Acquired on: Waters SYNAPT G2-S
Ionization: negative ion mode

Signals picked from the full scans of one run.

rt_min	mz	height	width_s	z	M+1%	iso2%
7.37	251.093	3.5e2	12	-	-	-
7.37	367.009	3.2e2	8	-	-	-
7.39	363.177	3.6e3	18	1	29	-
7.39	491.150	3.2e3	3	-	-	-
7.39	471.127	3.1e3	3	-	-	-
7.39	264.122	2.8e3	4	-	-	-
7.39	353.193	1.0e3	4	-	-	-
7.39	393.150	7.9e2	9	-	-	-
7.39	195.068	7.5e2	7	-	-	-
7.39	362.978	7.3e2	6	1	33	-
7.39	555.036	6.1e2	27	-	-	-
7.39	955.443	6.0e2	12	1	73	-
7.39	383.021	6.0e2	4	-	-	-
7.39	297.075	5.6e2	6	-	-	-
7.39	499.168	4.5e2	17	-	-	-
7.39	200.498	2.8e2	9	-	-	-
7.40	309.131	2.3e3	8	1	24	-
7.40	353.120	2.2e3	9	1	19	-
7.40	344.150	1.4e3	25	-	-	-
7.40	533.225	1.1e3	6	1	28	-
7.40	268.035	9.2e2	5	-	-	-
7.40	377.193	7.7e2	6	-	-	-
7.40	314.049	7.7e2	8	-	-	-
7.40	353.029	6.1e2	5	-	-	-
7.40	322.113	3.7e2	9	-	-	-
7.40	320.933	3.3e2	30	-	-	-
7.40	239.034	3.1e2	13	-	-	-
7.40	543.032	2.9e2	12	-	-	-
7.40	462.125	2.5e2	5	-	-	-
7.40	561.248	2.4e2	7	-	-	-
7.42	380.970	3.2e3	7	1	22	8
7.42	351.178	1.5e3	5	-	-	-
7.42	470.179	9.8e2	8	1	40	-
7.42	447.233	7.4e2	7	-	-	-
7.42	301.015	5.6e2	7	-	-	-
7.42	315.049	2.8e2	14	-	-	-
7.44	1113.529	2.0e3	4	-	-	-
7.44	1067.523	1.9e3	4	-	-	-
7.44	499.298	1.6e3	3	-	-	-
7.44	285.037	1.3e3	12	1	25	-
